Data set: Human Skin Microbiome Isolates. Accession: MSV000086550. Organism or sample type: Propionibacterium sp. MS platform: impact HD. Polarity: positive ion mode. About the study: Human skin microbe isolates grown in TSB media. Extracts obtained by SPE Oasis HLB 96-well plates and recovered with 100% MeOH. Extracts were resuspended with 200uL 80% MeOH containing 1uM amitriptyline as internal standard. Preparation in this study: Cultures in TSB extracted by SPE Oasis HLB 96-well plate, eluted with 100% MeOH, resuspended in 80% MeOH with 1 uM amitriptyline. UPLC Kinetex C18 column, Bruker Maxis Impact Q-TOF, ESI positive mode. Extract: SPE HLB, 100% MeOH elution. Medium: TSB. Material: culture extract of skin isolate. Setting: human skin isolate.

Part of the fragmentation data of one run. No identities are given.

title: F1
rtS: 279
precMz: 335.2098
mz_values: [69.0368,110.0423,123.0549,148.9901,291.1771,333.1925,335.2088]
intensity_values: [51,111,42,72,54,137,999]

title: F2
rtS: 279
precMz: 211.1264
mz_values: [70.0317,72.0112,86.0659,91.0242,92.9899,98.0317,110.0329,111.9990,114.0634,127.0603,133.0401,138.1032,152.0490,153.0440,154.0516,155.1325,166.1010,179.0857,183.1285,187.1049,209.1373,211.1264]
intensity_values: [700,143,365,84,102,779,67,69,344,66,54,714,56,122,939,128,139,142,391,82,90,999]

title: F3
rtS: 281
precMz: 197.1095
mz_values: [70.0325,72.0484,91.0250,98.0314,98.9462,99.0350,110.0303,116.9583,123.0645,124.0860,126.0519,132.9342,134.0375,137.0483,141.1138,153.0420,154.0507,155.0592,169.1115,180.0779,197.1089]
intensity_values: [480,286,79,479,202,56,55,79,56,370,60,79,55,65,113,221,999,79,142,65,254]

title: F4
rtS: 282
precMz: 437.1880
mz_values: [70.0321,84.0491,86.0656,110.0424,120.0549,129.0770,130.9769,136.0516,150.9836,169.1121,181.1133,183.1273,211.1262,217.1180,226.1388,229.1402,248.1358,254.1344,263.1271,266.1487,274.1407,303.1111,318.2307,326.1925,377.1878,397.1762,435.2675,437.1878]
intensity_values: [136,78,48,206,89,197,98,109,47,63,60,73,61,48,46,108,42,43,46,54,76,136,48,43,58,52,75,999]

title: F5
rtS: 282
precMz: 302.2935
mz_values: [70.0321,88.0461,98.9456,102.0623,106.0586,148.9925,161.0743,228.9569,240.2535,258.2634,284.2816,285.2862,286.2899,302.2935]
intensity_values: [37,74,9,60,72,11,10,9,16,22,157,26,10,999]

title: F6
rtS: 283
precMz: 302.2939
mz_values: [70.0318,88.0451,102.0636,106.0590,107.0589,112.0592,130.9751,133.0411,179.0837,255.1550,258.2658,284.2812,285.2858,302.2929]
intensity_values: [41,113,37,68,18,14,22,16,15,15,26,206,14,999]

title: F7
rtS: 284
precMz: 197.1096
mz_values: [70.0324,72.0481,77.0062,91.0244,95.0204,98.0312,98.9458,100.0471,105.0049,119.0235,124.0860,125.0875,134.9695,137.0470,141.1169,153.0414,154.0508,155.0555,169.1125,180.0820,197.1094]
intensity_values: [402,85,101,245,96,400,305,126,565,274,402,52,70,51,61,162,999,78,202,91,241]

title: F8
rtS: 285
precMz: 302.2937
mz_values: [84.0490,88.0471,95.0564,106.0581,109.0738,120.0548,130.9761,165.9566,179.0857,269.9870,284.2790,285.2904,286.0168,300.0992,302.2936]
intensity_values: [80,88,54,55,54,60,109,53,54,67,228,54,57,97,999]

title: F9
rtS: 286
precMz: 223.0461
mz_values: [73.0135,105.0405,130.9781,136.9850,148.9888,151.0020,169.0143,170.9904,178.9439,180.9635,190.9822,191.9820,192.9783,194.9832,198.9678,206.9631,207.0146,208.0146,208.9935,209.9937,210.9904,214.9657]
intensity_values: [50,55,48,44,73,113,105,44,46,55,938,172,132,42,62,46,794,63,999,229,120,57]

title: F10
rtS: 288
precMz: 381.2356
mz_values: [84.0501,110.0428,120.0553,129.0754,171.0382,197.1089,211.1255,320.2456,321.2487,322.2523,379.2673,381.2336]
intensity_values: [94,84,49,83,36,34,36,999,295,36,38,109]

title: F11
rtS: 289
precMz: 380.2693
mz_values: [70.0346,84.0512,110.0435,120.0536,129.0753,132.0751,167.0482,169.0761,211.1252,318.2258,320.2450,321.2485,378.2593,380.2696]
intensity_values: [41,38,38,51,31,32,38,37,35,42,999,151,35,886]

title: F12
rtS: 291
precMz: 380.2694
mz_values: [70.0330,318.2283,320.2457,321.2487,380.2692]
intensity_values: [33,40,999,166,799]

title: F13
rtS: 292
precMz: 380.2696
mz_values: [84.0484,110.0435,120.0563,318.2313,320.2450,321.2489,380.2692]
intensity_values: [30,39,46,52,999,191,990]

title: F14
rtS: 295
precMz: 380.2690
mz_values: [84.0483,129.0780,130.9773,154.9925,167.0016,211.1271,318.2293,319.2267,320.2462,378.2521,380.2704]
intensity_values: [59,122,55,59,60,84,999,79,124,325,162]

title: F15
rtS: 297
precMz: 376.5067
mz_values: [129.0790,130.9775,148.9920,255.2171,256.2219,318.2287,319.2339,320.2401,358.1917,374.3202]
intensity_values: [30,46,32,999,144,507,62,31,34,68]

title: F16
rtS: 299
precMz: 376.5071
mz_values: [70.0318,95.0547,98.9493,110.0432,112.9619,129.0747,130.0245,130.9763,148.9886,187.0883,207.1007,211.1259,217.1151,255.2164,256.2215,257.2210,318.2292,319.2306,320.2438,358.1876,374.3176]
intensity_values: [67,54,49,88,46,45,44,127,54,45,47,62,47,999,146,45,568,144,74,72,82]

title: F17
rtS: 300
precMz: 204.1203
mz_values: [120.0558,130.9734,161.0607,174.0696,179.0387,188.0880,189.0947,190.1001,204.1197]
intensity_values: [81,35,39,242,36,999,619,48,679]

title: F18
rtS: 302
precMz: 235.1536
mz_values: [98.9482,123.0181,130.9766,148.9899,179.0867,180.0906,219.1221,235.1539]
intensity_values: [40,133,125,50,999,38,43,739]

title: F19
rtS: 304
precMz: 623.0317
mz_values: [125.9661,269.9231,287.9358,289.9309,290.9154,291.9267,311.9363,329.9483,331.9436,333.9406,351.9507,353.9465,373.9574,393.9632,395.9592,413.9708,415.9655,455.9825,457.9773,475.9900,477.9849,478.9843,540.0043,541.0057,558.0160,623.0317]
intensity_values: [44,50,46,73,50,43,39,50,142,45,92,49,50,240,40,142,129,204,59,234,405,38,999,97,337,795]

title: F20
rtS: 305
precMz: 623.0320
mz_values: [125.9659,269.9235,287.9354,289.9317,290.9145,291.9262,311.9355,329.9479,331.9442,333.9383,349.9545,351.9508,352.9371,353.9473,373.9571,393.9636,395.9596,413.9705,415.9656,455.9827,457.9781,475.9887,477.9854,478.9797,540.0039,541.0063,558.0149,623.0319]
intensity_values: [42,57,46,73,58,43,41,47,137,49,39,109,42,46,45,249,38,162,141,194,63,263,392,37,999,99,328,774]

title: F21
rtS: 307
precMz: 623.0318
mz_values: [125.9657,269.9232,287.9351,289.9316,290.9164,291.9262,311.9364,329.9486,331.9436,333.9390,351.9517,352.9362,353.9475,373.9558,393.9636,395.9602,411.9758,413.9708,415.9663,455.9826,457.9783,475.9899,477.9853,478.9821,540.0037,541.0058,558.0150,623.0316]
intensity_values: [45,52,47,83,53,42,46,48,142,38,97,40,51,58,272,47,38,167,149,208,64,241,405,41,999,104,307,753]

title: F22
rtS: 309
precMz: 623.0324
mz_values: [125.9659,269.9225,287.9343,289.9319,290.9157,291.9269,309.9416,329.9479,331.9439,333.9398,351.9512,352.9366,353.9464,373.9565,391.9676,393.9638,395.9607,413.9705,415.9666,455.9821,457.9791,475.9890,477.9854,478.9825,540.0039,541.0058,558.0151,623.0317]
intensity_values: [50,47,56,79,49,47,35,54,145,44,89,39,51,50,38,260,41,157,164,228,80,247,385,39,999,90,336,791]

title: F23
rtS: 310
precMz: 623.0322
mz_values: [125.9665,269.9239,287.9363,289.9306,290.9171,291.9258,311.9363,329.9477,331.9443,333.9401,349.9560,351.9515,353.9477,373.9569,391.9664,393.9647,395.9608,413.9714,415.9659,455.9835,457.9787,475.9893,477.9852,478.9844,540.0037,541.0078,558.0151,623.0315]
intensity_values: [41,60,44,81,48,48,37,55,142,51,36,98,51,49,38,255,37,151,138,219,69,240,362,37,999,77,297,712]

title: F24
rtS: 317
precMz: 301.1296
mz_values: [120.9876,121.9886,130.9763,136.9831,138.9775,152.9810,154.9968,156.9819,170.9929,171.9940,172.9869,203.0739,219.0716,237.0787,301.1302]
intensity_values: [630,47,68,560,64,410,337,51,999,98,47,59,68,64,128]

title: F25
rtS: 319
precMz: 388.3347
mz_values: [88.0453,114.0644,132.0771,149.0215,150.0898,167.0339,207.0146,208.0130,223.0474,224.0479,225.0269,226.0273,227.0075,227.0205,265.0066,266.9852,281.0370,283.0163,283.2502,284.0193,284.2546,299.0504,300.0504,301.0479,388.3337]
intensity_values: [63,58,593,96,77,71,205,42,290,83,999,179,89,75,31,52,95,66,921,40,250,363,58,47,100]

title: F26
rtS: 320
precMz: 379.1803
mz_values: [84.0506,98.9468,120.0529,130.9757,379.1804]
intensity_values: [70,67,78,65,999]

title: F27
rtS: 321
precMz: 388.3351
mz_values: [88.0442,114.0637,130.9772,132.0768,133.0810,150.0890,151.0014,207.0147,223.0483,225.0254,226.0275,227.0136,283.2496,284.2529,285.2557,299.0485,300.0541,388.3370]
intensity_values: [85,77,46,687,42,60,34,36,56,206,56,44,999,176,41,45,35,127]

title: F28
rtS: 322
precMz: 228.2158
mz_values: [69.0364,83.0548,88.0447,95.0576,97.0691,102.0622,116.0800,121.0783,125.0455,130.0956,181.0769,184.1858,228.2152]
intensity_values: [28,37,139,22,21,145,68,27,31,30,19,23,999]

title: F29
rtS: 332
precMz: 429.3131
mz_values: [109.0742,309.2674,310.2707,311.2840,429.3126]
intensity_values: [43,999,234,54,519]

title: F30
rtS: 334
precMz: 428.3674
mz_values: [309.2674,310.2710,428.3687]
intensity_values: [999,236,54]

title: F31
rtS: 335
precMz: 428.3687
mz_values: [309.2673,310.2714,311.2757,428.3638]
intensity_values: [999,260,33,66]

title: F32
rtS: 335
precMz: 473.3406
mz_values: [86.0653,149.0740,163.1269,231.0979,251.0306,307.0977,363.1643,364.1669,471.2468,473.3409]
intensity_values: [38,37,32,32,249,41,62,36,39,999]

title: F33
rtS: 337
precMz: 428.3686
mz_values: [309.2682,310.2702,311.2810,428.3672]
intensity_values: [999,269,73,75]

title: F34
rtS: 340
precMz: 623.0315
mz_values: [125.9657,269.9232,287.9340,289.9313,290.9143,291.9262,309.9413,329.9464,331.9433,333.9412,351.9521,353.9467,373.9573,391.9680,393.9633,395.9609,413.9700,415.9662,455.9823,457.9779,475.9890,477.9851,478.9815,540.0038,541.0063,558.0151,620.4430,623.0312]
intensity_values: [40,47,41,71,54,52,37,43,150,45,83,46,39,36,240,46,174,158,210,78,251,398,38,999,97,369,40,843]

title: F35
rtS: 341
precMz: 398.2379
mz_values: [107.0576,115.0593,135.0934,175.1274,283.2504,305.2336,398.2376]
intensity_values: [27,25,40,29,140,39,999]

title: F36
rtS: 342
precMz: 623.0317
mz_values: [269.9236,287.9358,289.9316,290.9143,291.9283,311.9369,329.9496,331.9446,333.9381,351.9511,353.9462,373.9558,391.9702,393.9635,395.9595,413.9703,415.9662,455.9824,457.9778,475.9893,477.9852,478.9796,540.0036,541.0053,558.0146,619.4398,620.4421,623.0312]
intensity_values: [52,46,85,61,45,46,45,115,49,107,46,48,38,267,47,149,157,220,74,253,402,37,999,88,335,91,116,926]

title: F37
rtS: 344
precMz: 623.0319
mz_values: [125.9658,269.9239,287.9352,289.9314,290.9149,291.9249,311.9362,329.9491,331.9441,333.9397,351.9512,352.9355,353.9461,373.9576,393.9630,395.9600,413.9693,415.9669,455.9821,457.9782,475.9881,477.9843,540.0032,541.0052,558.0142,619.4374,620.4455,623.0309]
intensity_values: [42,43,45,90,46,51,44,42,126,40,90,40,50,39,250,40,150,146,195,59,204,383,999,77,336,39,44,806]

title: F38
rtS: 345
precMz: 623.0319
mz_values: [269.9235,287.9359,289.9315,290.9153,291.9262,311.9363,329.9493,331.9438,333.9379,351.9507,352.9343,353.9470,373.9554,391.9685,393.9630,395.9591,413.9709,415.9673,455.9828,457.9787,475.9892,477.9854,478.9832,540.0043,541.0062,558.0149,559.0184,623.0317]
intensity_values: [39,47,81,54,37,43,42,134,40,91,40,52,43,38,233,43,164,151,212,75,212,382,41,999,88,321,34,867]

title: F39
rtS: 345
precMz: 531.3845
mz_values: [251.0337,307.0972,311.2900,363.1635,364.1676,419.2265,475.2973,528.3411,529.3491,531.3853]
intensity_values: [122,248,19,498,58,80,17,15,50,999]

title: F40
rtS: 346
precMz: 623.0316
mz_values: [269.9228,287.9360,289.9308,290.9166,291.9254,311.9365,329.9474,331.9435,333.9407,351.9509,352.9370,353.9467,373.9562,393.9641,395.9601,413.9713,415.9664,455.9826,457.9805,475.9893,477.9847,478.9832,540.0038,541.0070,558.0146,619.4424,620.4429,623.0312]
intensity_values: [43,39,81,37,40,45,47,139,44,95,37,54,41,237,40,141,137,214,72,239,410,43,999,89,318,46,42,805]

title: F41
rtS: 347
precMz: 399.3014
mz_values: [283.2491,284.2488,397.1848,399.3007]
intensity_values: [77,22,49,999]

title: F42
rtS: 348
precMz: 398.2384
mz_values: [85.0684,283.2505,331.2174,398.2385]
intensity_values: [189,392,176,999]

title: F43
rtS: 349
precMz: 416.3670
mz_values: [70.0328,88.0463,114.0641,132.0770,133.0794,150.0898,251.0347,283.2502,297.2695,311.2826,312.2882,416.3679]
intensity_values: [31,52,99,881,86,74,85,75,45,999,267,167]

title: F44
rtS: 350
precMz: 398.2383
mz_values: [195.0945,283.2520,398.2370]
intensity_values: [113,290,999]

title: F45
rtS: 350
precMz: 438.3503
mz_values: [86.0646,114.0640,132.0766,133.0781,183.1309,184.1319,211.1258,229.1391,309.2697,323.2829,326.1969,438.3491]
intensity_values: [23,52,638,35,56,29,46,160,28,24,39,999]

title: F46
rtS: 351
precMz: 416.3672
mz_values: [88.0448,114.0636,132.0773,133.0800,150.0896,311.2827,312.2866,313.2885,416.3670]
intensity_values: [73,79,814,54,61,999,226,37,158]

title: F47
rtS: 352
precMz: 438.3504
mz_values: [86.0645,114.0639,132.0768,133.0800,183.1307,211.1273,229.1374,309.2668,326.1971,438.3498]
intensity_values: [45,29,752,72,26,34,91,23,24,999]

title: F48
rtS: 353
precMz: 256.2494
mz_values: [69.0378,71.0163,74.0287,79.0210,83.0547,88.0446,95.0567,102.0631,107.0587,116.0800,130.0970,144.1154,158.1332,172.1499,186.1633,200.1835,212.2207,214.1963,256.2491]
intensity_values: [14,7,31,7,20,97,24,161,16,40,32,17,23,18,10,8,11,9,999]

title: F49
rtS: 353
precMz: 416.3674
mz_values: [88.0460,114.0644,132.0771,133.0782,150.0891,297.2650,311.2838,312.2870,313.2903,416.3688]
intensity_values: [30,72,573,42,41,35,999,211,34,108]

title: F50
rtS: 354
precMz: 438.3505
mz_values: [116.0438,132.0770,133.0782,152.0476,180.0447,182.0602,183.1285,211.1282,229.1379,309.2668,326.1953,438.3495]
intensity_values: [36,601,60,66,150,36,50,48,202,135,46,999]

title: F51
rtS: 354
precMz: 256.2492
mz_values: [83.0553,88.0446,102.0647,105.0431,116.0824,130.1011,172.1469,200.1812,256.2490]
intensity_values: [28,157,67,29,28,27,24,27,999]
